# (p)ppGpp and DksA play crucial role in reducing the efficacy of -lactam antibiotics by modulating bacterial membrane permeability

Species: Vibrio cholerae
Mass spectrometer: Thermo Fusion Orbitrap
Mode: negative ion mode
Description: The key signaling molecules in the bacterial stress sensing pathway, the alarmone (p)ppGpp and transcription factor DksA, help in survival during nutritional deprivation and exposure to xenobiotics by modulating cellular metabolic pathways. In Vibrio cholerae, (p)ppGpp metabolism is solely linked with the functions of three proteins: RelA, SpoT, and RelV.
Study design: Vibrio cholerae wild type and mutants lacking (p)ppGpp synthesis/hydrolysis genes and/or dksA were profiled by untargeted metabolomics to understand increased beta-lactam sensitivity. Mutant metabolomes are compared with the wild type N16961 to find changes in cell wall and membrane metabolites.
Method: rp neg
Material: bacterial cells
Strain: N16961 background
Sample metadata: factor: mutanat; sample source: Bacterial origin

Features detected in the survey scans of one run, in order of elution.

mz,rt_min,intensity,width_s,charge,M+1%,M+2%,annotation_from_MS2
267.072,1.23,9.4e4,9,1,12,11,C9H15O9-
247.094,1.23,7.3e4,16,-,-,-,C9H15N2O6-
221.067,1.23,4.0e4,11,-,-,-,
89.024,1.29,6.7e5,11,1,3,-,
157.012,1.29,9.7e4,9,-,-,-,
233.947,1.29,5.7e4,7,-,-,-,
215.067,1.29,4.2e4,12,1,10,-,
174.041,1.32,1.1e5,16,1,8,-,
129.976,1.32,6.3e4,19,-,-,-,
328.059,1.32,5.1e4,12,-,-,-,
306.077,1.35,3.8e5,12,1,11,6,
146.938,1.35,7.1e4,28,-,-,-,
137.035,1.35,4.7e4,11,-,-,-,
189.858,1.38,6.3e4,41,-,-,-,
122.025,1.41,1.4e6,9,1,6,-,C6H4NO2-
190.012,1.41,2.4e5,9,1,8,-,C7H5NNaO4-
207.002,1.41,1.5e5,9,-,-,-,
678.096,1.41,8.4e4,21,1,22,6,C20H30N3O19P2-
342.878,1.41,6.4e4,9,-,-,-,
312.953,1.41,5.7e4,9,-,-,-,
267.039,1.41,5.4e4,5,-,-,-,
284.864,1.41,4.1e4,9,-,-,-,
292.895,1.41,4.1e4,9,-,-,-,
282.866,1.41,3.9e4,9,-,-,-,
147.030,1.44,1.0e6,11,1,6,1,
129.019,1.44,1.8e5,11,1,6,-,
362.051,1.44,1.0e5,25,-,-,-,
245.947,1.47,4.3e4,19,-,-,-,
146.923,1.56,4.0e4,57,-,-,-,
191.020,1.59,1.8e6,14,1,6,1,Citric acid; C6H8O7 [M-H]-
289.937,1.59,2.1e5,14,1,8,2,
111.009,1.59,9.7e4,14,-,-,-,
259.007,1.59,4.9e4,14,-,-,-,C7H8NaO9-
93.008,1.59,4.6e4,27,-,-,-,
267.072,1.61,7.6e4,12,1,10,-,C9H15O9-
243.899,1.61,7.0e4,16,-,-,-,
101.024,1.67,1.3e5,28,1,5,-,
117.928,1.67,4.5e4,12,-,-,-,
92.025,1.73,4.3e4,7,-,-,-,
135.031,1.76,4.7e6,11,1,6,-,C5H3N4O-
128.035,1.76,3.4e5,12,1,5,-,
203.019,1.76,2.1e5,11,1,6,-,C6H4N4NaO3-
271.006,1.76,9.8e4,11,1,7,-,
136.028,1.76,6.9e4,11,-,-,-,
220.009,1.76,5.8e4,11,-,-,-,
181.037,1.76,5.4e4,11,-,-,-,C6H5N4O3-
279.954,1.76,5.1e4,11,-,-,-,
347.941,1.76,4.6e4,11,-,-,-,
173.009,1.76,3.9e4,14,-,-,-,
239.903,1.82,7.4e4,172,-,-,-,
117.928,1.82,4.5e4,28,-,-,-,
197.808,1.88,8.0e4,32,-,-,-,
195.811,1.88,5.8e4,14,-,-,-,
160.061,1.88,4.6e4,11,-,-,-,
199.805,1.88,4.3e4,9,-,-,-,
115.004,1.91,1.5e6,9,1,4,1,
182.991,1.91,1.6e5,11,-,-,-,
71.014,1.91,1.3e5,9,-,-,-,
199.981,1.91,8.2e4,11,-,-,-,
305.932,1.91,5.0e4,11,-,-,-,
275.845,1.94,3.9e4,9,-,-,-,
285.909,2.00,5.5e4,172,-,-,-,
207.931,2.03,2.5e5,172,-,-,-,
145.931,2.03,1.5e5,173,-,-,-,
146.938,2.03,6.3e4,18,-,-,-,
93.008,2.03,5.6e4,16,-,-,-,
243.899,2.03,5.2e4,34,-,-,-,
235.926,2.06,5.0e5,173,1,5,-,
252.916,2.06,4.3e4,172,-,-,-,
192.929,2.06,4.1e4,92,-,-,-,
246.017,2.09,2.8e5,11,1,9,-,C8H9NO6P-
117.019,2.20,2.7e6,11,1,4,1,
73.029,2.20,2.2e5,7,1,2,-,
185.007,2.20,1.3e5,11,1,6,-,
201.997,2.20,1.2e5,7,-,-,-,
261.942,2.20,1.0e5,11,1,6,-,
257.028,2.20,8.4e4,7,-,-,-,
277.861,2.20,6.7e4,7,-,-,-,
206.989,2.20,6.1e4,11,-,-,-,
279.858,2.20,5.8e4,7,-,-,-,
99.009,2.20,5.6e4,11,-,-,-,
214.880,2.20,5.2e4,35,-,-,-,
241.884,2.20,5.0e4,7,-,-,-,
204.034,2.23,5.4e4,14,1,10,-,
117.928,2.26,4.1e4,28,-,-,-,
146.938,2.32,6.6e4,35,-,-,-,
178.978,2.35,1.3e5,172,-,-,-,
93.008,2.35,4.4e4,18,-,-,-,
248.054,2.44,6.4e4,11,1,11,-,C10H11NNaO5-
180.067,2.44,4.2e4,11,-,-,-,
357.055,2.47,5.4e4,12,1,17,-,
243.062,2.50,2.4e6,12,1,10,1,
289.068,2.50,2.0e6,12,1,11,1,
306.058,2.50,1.4e6,11,1,10,2,
279.039,2.50,5.8e5,12,1,9,33,
311.050,2.50,2.0e5,12,1,12,-,
387.985,2.50,1.0e5,12,1,12,-,
379.037,2.53,5.8e4,12,1,13,-,
367.927,2.53,4.3e4,14,-,-,-,
102.957,2.53,4.1e4,9,-,-,-,
162.839,2.62,4.6e4,7,-,-,-,
207.837,2.65,4.6e4,12,-,-,-,
206.973,2.71,9.4e4,173,-,-,-,
256.955,2.74,5.4e4,147,-,-,-,
275.010,2.74,4.7e4,9,1,9,7,
146.966,2.77,7.9e5,81,-,-,-,
75.009,2.82,2.7e5,179,-,-,-,
146.938,2.85,6.6e4,9,-,-,-,
205.840,2.88,5.3e4,42,-,-,-,
257.078,2.94,1.7e5,14,1,11,-,
133.050,2.97,2.2e5,9,1,6,-,
122.025,2.97,7.9e4,18,-,-,-,
197.808,3.03,4.5e4,58,-,-,-,
611.145,3.09,1.3e5,21,1,23,9,
102.957,3.09,4.9e4,34,-,-,-,
190.928,3.15,1.1e5,179,-,-,-,
80.975,3.21,9.2e4,149,-,-,-,
102.957,3.21,4.8e4,12,-,-,-,
93.008,3.24,5.0e4,73,-,-,-,
207.837,3.27,6.3e4,65,-,-,-,
146.938,3.33,6.9e4,60,-,-,-,
96.969,3.38,5.7e4,28,-,-,-,
102.957,3.38,4.6e4,12,-,-,-,
145.050,3.41,3.2e5,7,1,6,-,
122.025,3.41,7.8e4,190,-,-,-,C6H4NO2-
282.085,3.56,6.3e5,7,1,10,-,
350.072,3.56,7.9e4,7,-,-,-,
345.080,3.56,5.5e4,7,-,-,-,
117.019,3.59,4.0e4,9,-,-,-,
273.073,3.62,7.6e4,7,-,-,-,C10H13N2O7-
678.096,3.62,6.2e4,34,1,22,8,C20H30N3O19P2-
174.956,3.65,1.8e5,173,-,-,-,
102.957,3.65,5.0e4,9,-,-,-,
129.976,3.68,1.2e5,101,-,-,-,
219.845,3.68,6.0e4,172,-,-,-,
265.851,3.71,4.9e4,149,-,-,-,
248.961,3.71,4.2e4,83,-,-,-,
378.098,3.74,9.6e4,7,-,-,-,
145.050,3.77,1.6e6,7,1,6,-,C6H9O4-
213.038,3.77,1.7e5,7,-,-,-,
187.861,3.77,1.2e5,80,1,3,59,
394.066,3.77,9.8e4,7,-,-,-,C12H17N3O10P-
160.842,3.77,8.9e4,65,-,-,-,
162.839,3.77,8.0e4,62,-,-,-,
115.040,3.77,6.5e4,11,-,-,-,
259.130,3.77,5.9e4,7,-,-,-,
127.040,3.77,5.3e4,7,-,-,-,
289.973,3.77,4.9e4,7,-,-,-,
230.028,3.77,4.8e4,7,-,-,-,
96.969,3.77,4.7e4,9,-,-,-,
524.627,3.80,1.5e5,12,2,49,-,
158.978,3.83,5.4e4,173,-,-,-,
180.973,3.83,4.8e4,140,-,-,-,
119.947,3.83,4.2e4,173,-,-,-,
312.095,3.86,5.0e5,5,-,-,-,
329.085,3.86,1.4e5,5,-,-,-,
147.066,3.89,2.1e5,7,-,-,-,
245.114,3.89,1.7e5,5,1,9,-,Val-Glu; C10H18N2O5 [M-H]-
352.051,3.89,1.2e5,7,-,-,-,
403.048,3.89,9.5e4,5,-,-,-,
325.032,3.89,7.5e4,9,-,-,-,
267.074,3.92,1.8e7,7,1,11,1,
535.155,3.92,2.2e6,5,1,22,-,C20H23N8O10-
330.069,3.92,1.0e6,9,1,11,-,C10H12N5O8-
335.061,3.92,6.9e5,9,-,-,-,
303.050,3.92,4.2e5,7,1,10,33,
268.071,3.92,2.1e5,7,-,-,-,
313.079,3.92,7.3e4,5,-,-,-,
135.031,3.92,7.1e4,7,-,-,-,
282.085,3.94,8.6e6,7,1,11,1,
550.165,3.94,1.4e6,7,-,-,-,
328.090,3.94,6.3e5,7,1,12,-,C11H14N5O7-
596.171,3.94,4.0e5,7,-,-,-,
572.147,3.94,1.7e5,7,-,-,-,
613.161,3.94,1.7e5,7,-,-,-,
283.082,3.94,1.3e5,7,1,7,-,
150.042,3.94,5.4e4,5,-,-,-,
350.072,3.97,5.0e5,7,1,12,-,C11H13N5NaO7-
345.080,3.97,3.7e5,9,1,11,-,
318.061,3.97,2.8e5,9,-,-,-,
320.058,3.97,8.5e4,7,-,-,-,
427.007,3.97,7.9e4,7,-,-,-,
418.060,3.97,5.7e4,7,-,-,-,
367.062,3.97,5.6e4,7,-,-,-,
340.043,3.97,4.4e4,7,-,-,-,
580.130,3.97,4.0e4,7,-,-,-,
96.960,4.00,5.1e4,9,-,-,-,
438.584,4.03,7.9e5,16,2,31,-,
111.020,4.03,6.0e4,21,-,-,-,
235.926,4.06,3.3e5,145,1,5,-,
373.100,4.06,1.2e5,5,-,-,-,
878.176,4.06,5.3e4,14,1,35,-,
203.056,4.09,1.5e5,7,-,-,-,C8H11O6-
93.008,4.09,5.3e4,35,-,-,-,
239.903,4.09,4.9e4,145,-,-,-,
101.024,4.09,4.5e4,81,-,-,-,
215.868,4.09,4.2e4,25,-,-,-,
265.851,4.09,4.0e4,25,-,-,-,
251.079,4.12,6.2e5,5,-,-,-,
266.090,4.12,2.7e5,7,-,-,-,C10H12N5O4-
146.938,4.12,6.7e4,105,-,-,-,
319.066,4.12,6.5e4,9,-,-,-,C11H12N4NaO6-
257.078,4.15,1.4e5,5,-,-,-,
303.084,4.15,1.3e5,5,-,-,-,C11H15N2O8-
285.909,4.15,3.9e4,154,-,-,-,
96.960,4.18,5.2e4,14,-,-,-,
219.845,4.18,5.0e4,27,-,-,-,
190.928,4.24,1.0e5,296,-,-,-,
588.656,4.27,2.2e5,7,2,49,-,
244.083,4.27,6.4e4,7,-,-,-,C10H14NO6-
167.035,4.30,4.6e4,7,-,-,-,
595.664,4.33,2.7e6,9,2,49,-,
283.069,4.33,1.2e6,7,1,11,-,
261.055,4.33,2.6e5,7,1,10,-,C9H13N2O5S-
606.655,4.33,2.1e5,9,2,51,-,
622.120,4.33,1.9e5,9,2,56,-,
351.056,4.33,1.1e5,7,-,-,-,
806.343,4.33,1.0e5,5,1,28,-,
617.646,4.33,5.7e4,9,2,49,-,
274.093,4.39,4.8e6,7,1,12,-,C11H16NO7-
342.081,4.39,3.4e5,7,1,14,-,C12H17NNaO9-
310.070,4.39,8.7e4,5,-,-,-,
359.071,4.39,8.0e4,5,-,-,-,
410.068,4.39,6.3e4,7,-,-,-,
419.016,4.39,4.3e4,7,-,-,-,
332.052,4.39,4.1e4,7,-,-,-,
337.089,4.42,4.3e5,7,1,12,-,
735.306,4.42,7.6e4,7,-,-,-,
303.084,4.48,2.6e5,5,-,-,-,C11H15N2O8-
165.032,4.48,1.1e5,7,-,-,-,C5H10O4P-
96.969,4.48,5.5e4,48,-,-,-,
96.960,4.48,4.5e4,18,-,-,-,
477.173,4.53,9.1e4,7,-,-,-,
382.551,4.56,4.4e4,18,2,27,-,
806.343,4.59,3.0e5,7,1,36,10,
296.100,4.59,8.0e4,7,-,-,-,
828.325,4.59,4.8e4,7,-,-,-,
131.035,4.59,3.9e4,11,-,-,-,
217.119,4.65,5.2e4,7,-,-,-,
523.168,4.68,1.2e5,7,1,26,-,C22H27N4O11-
96.960,4.71,4.6e4,35,-,-,-,
91.003,4.74,5.2e6,668,-,-,-,
259.130,4.77,9.7e4,9,1,11,-,
258.146,4.77,6.3e4,9,-,-,-,
115.921,4.83,4.6e4,53,-,-,-,
96.969,4.86,3.9e4,161,-,-,-,
357.089,4.89,1.0e5,5,-,-,-,
187.109,4.89,3.9e4,7,-,-,-,
218.103,4.92,3.6e5,5,-,-,-,pantothenic acid; C9H17NO5 [M-H]-
185.046,4.95,1.9e6,7,1,8,-,C8H9O5-
141.056,4.95,1.2e6,7,1,7,-,C7H9O3-
97.066,4.95,8.2e5,5,1,7,-,
207.027,4.95,4.6e5,5,-,-,-,
187.861,4.95,1.3e5,37,-,-,-,
231.135,4.95,1.3e5,7,-,-,-,C10H19N2O4-
275.015,4.95,1.2e5,7,-,-,-,
189.858,4.95,8.7e4,35,-,-,-,
255.822,4.95,8.6e4,34,-,-,-,
270.023,4.95,8.4e4,5,-,-,-,
325.079,4.95,7.7e4,7,-,-,-,C12H13N4O7-
495.102,4.95,6.2e4,7,-,-,-,
292.005,4.95,5.9e4,5,-,-,-,
329.968,4.95,4.6e4,5,-,-,-,
160.842,4.98,1.0e5,39,-,-,-,
162.839,4.98,9.2e4,60,-,-,-,
257.819,4.98,8.9e4,34,-,-,-,
324.095,5.12,1.5e6,7,1,13,-,C12H14N5O6-
392.083,5.12,1.9e5,5,-,-,-,C13H15N5NaO8-
387.091,5.12,1.0e5,5,-,-,-,
360.072,5.12,7.7e4,7,-,-,-,C12H15ClN5O6-
176.039,5.12,5.1e4,7,-,-,-,
460.070,5.12,4.5e4,5,-,-,-,
409.073,5.12,3.9e4,7,-,-,-,
370.101,5.15,7.0e4,7,-,-,-,C13H16N5O8-
229.156,5.15,4.2e4,7,-,-,-,
309.084,5.18,7.6e5,7,1,14,-,C12H13N4O6-
149.028,5.18,2.1e5,7,-,-,-,
87.009,5.18,8.0e4,126,-,-,-,
377.072,5.18,7.3e4,7,-,-,-,C13H14N4NaO8-
227.140,5.21,7.7e4,7,-,-,-,
728.229,5.27,1.7e5,7,1,35,7,C30H34N9O13-
93.008,5.27,5.5e4,80,-,-,-,
300.193,5.27,3.9e4,7,-,-,-,
117.056,5.30,5.0e4,9,-,-,-,
145.051,5.33,7.7e4,11,1,7,-,
119.947,5.33,5.7e4,83,-,-,-,
101.024,5.33,4.3e4,232,-,-,-,
271.070,5.42,4.9e4,7,-,-,-,
181.051,5.51,2.1e5,7,-,-,-,C9H9O4-
145.931,5.51,6.8e4,67,-,-,-,
726.213,5.54,1.1e5,9,1,33,-,
547.064,5.57,1.0e5,7,1,9,-,
162.839,5.57,6.0e4,18,-,-,-,
227.020,5.63,1.6e5,7,-,-,-,
342.088,5.63,9.8e4,5,-,-,-,
111.020,5.63,6.5e4,80,1,6,-,
128.017,5.63,4.5e4,13,-,-,-,
207.931,5.75,6.1e4,34,-,-,-,
146.939,5.78,5.9e4,181,-,-,-,
229.156,5.84,1.5e5,7,-,-,-,C11H21N2O3-
129.056,5.84,8.6e4,9,1,8,-,
93.008,5.84,5.2e4,73,-,-,-,
340.126,5.87,2.0e5,5,1,16,-,
357.117,5.87,7.0e4,5,-,-,-,
330.098,5.87,5.8e4,5,-,-,-,
273.034,5.92,4.7e4,7,-,-,-,C13H9N2O3S-
221.947,5.98,8.4e4,266,1,5,-,
269.067,6.01,8.0e4,9,1,20,-,
183.066,6.04,9.1e4,18,1,10,-,C9H11O4-
784.150,6.07,1.6e5,5,1,33,6,
344.183,6.13,9.4e4,7,-,-,-,C15H26N3O6-
129.056,6.19,1.4e5,9,-,-,-,
191.946,6.22,4.8e4,60,-,-,-,
165.019,6.25,5.7e4,11,-,-,-,
119.947,6.31,7.5e4,73,-,-,-,
175.061,6.31,4.1e4,7,-,-,-,
115.921,6.46,5.4e4,96,-,-,-,
121.029,6.54,4.0e4,39,-,-,-,
455.098,6.60,5.0e5,7,1,20,2,flavin mononucleotide; C17H21N4O9P [M-H]-
243.172,6.75,1.8e5,7,1,13,-,
115.921,6.75,5.6e4,19,-,-,-,
111.020,6.81,6.5e4,234,1,5,-,
122.025,6.81,6.5e4,76,-,-,-,
162.839,6.81,3.9e4,167,-,-,-,
93.008,6.90,5.5e4,233,-,-,-,
92.007,7.02,1.3e5,596,-,-,-,
421.137,7.16,9.8e4,7,-,-,-,C18H21N4O8-
401.241,7.16,8.5e4,7,-,-,-,
384.251,7.16,4.1e4,7,-,-,-,
358.199,7.22,1.1e5,9,1,12,-,C16H28N3O6-
172.098,7.25,4.1e4,5,-,-,-,
131.071,7.28,5.4e4,11,-,-,-,
87.009,7.46,6.7e4,130,-,-,-,
165.056,7.55,2.1e5,7,-,-,-,C9H9O3-
146.966,7.70,1.4e6,314,-,-,-,
130.944,7.76,5.0e4,19,-,-,-,
173.082,7.78,1.3e5,7,-,-,-,
514.325,7.81,1.0e5,5,1,29,-,
497.335,7.81,4.1e4,5,-,-,-,
244.986,7.87,1.1e5,32,1,7,-,
180.989,7.87,6.5e4,32,-,-,-,
171.066,7.90,9.1e4,9,-,-,-,
130.944,7.96,5.5e4,12,-,-,-,
291.007,8.08,1.1e5,59,1,9,-,
276.992,8.11,1.6e5,51,1,6,-,C6H4F6NaO4-
343.140,8.14,6.0e5,7,1,19,-,C16H23O8-
297.135,8.14,8.6e4,9,-,-,-,
333.111,8.14,6.9e4,7,-,-,-,
192.989,8.14,4.5e4,53,-,-,-,
137.024,8.17,1.2e5,7,-,-,-,
191.946,8.20,5.2e4,174,-,-,-,
231.006,8.20,5.1e4,23,-,-,-,
212.996,8.26,5.4e4,28,-,-,-,
218.986,8.32,4.4e4,18,-,-,-,
262.976,8.35,5.0e4,11,-,-,-,
187.098,8.38,5.1e5,7,1,9,-,Azelaic acid; C9H16O4 [M-H]-
247.001,8.38,1.2e5,21,1,7,7,
228.991,8.38,1.0e5,20,-,-,-,
209.080,8.38,6.3e4,7,-,-,-,C9H14NaO4-
241.011,8.38,6.2e4,48,-,-,-,
245.002,8.41,6.9e4,27,-,-,-,
174.956,8.46,3.0e5,344,-,-,-,
323.014,8.52,8.6e4,64,1,10,-,
308.998,8.58,2.1e5,37,1,8,-,C7H5F7NaO4-
279.007,8.58,8.1e4,18,-,-,-,
337.029,8.58,4.3e4,60,-,-,-,
129.976,8.61,2.4e5,300,-,-,-,
355.020,8.64,8.8e4,55,-,-,-,
230.986,8.64,7.6e4,16,-,-,-,
294.982,8.67,2.2e5,11,-,-,-,
242.944,8.67,1.0e5,241,-,-,-,
310.931,8.67,6.0e4,181,-,-,-,
265.951,8.67,5.0e4,162,-,-,-,
273.017,8.67,4.6e4,91,-,-,-,
232.985,8.67,4.2e4,11,-,-,-,
262.992,8.70,9.2e4,21,-,-,-,
264.992,8.73,4.8e5,11,1,5,4,
341.004,8.73,1.6e5,44,1,10,-,
368.999,8.73,5.1e4,48,-,-,-,
296.998,8.76,1.7e5,9,-,-,-,
201.113,8.76,8.4e4,7,-,-,-,C10H17O4-
238.995,8.76,5.8e4,18,-,-,-,
240.991,8.76,4.3e4,45,-,-,-,
310.997,8.79,6.6e4,14,-,-,-,
248.997,8.79,6.2e4,14,-,-,-,
358.995,8.85,1.6e5,36,1,8,-,
373.010,8.85,1.4e5,50,1,8,-,
246.981,8.85,1.3e5,12,-,-,-,
119.947,8.85,1.0e5,170,-,-,-,
378.919,8.85,5.4e4,149,-,-,-,
312.973,8.85,4.4e4,9,-,-,-,
387.026,8.88,6.6e4,50,-,-,-,
401.006,8.88,4.6e4,44,-,-,-,
326.989,8.91,1.7e5,37,-,-,-,
405.017,8.91,9.9e4,46,1,8,-,
384.936,8.91,7.7e4,135,-,-,-,
418.996,8.91,4.3e4,45,-,-,-,
268.986,8.91,4.2e4,23,-,-,-,
245.002,8.97,6.0e4,12,-,-,-,
306.998,8.97,5.6e4,36,-,-,-,
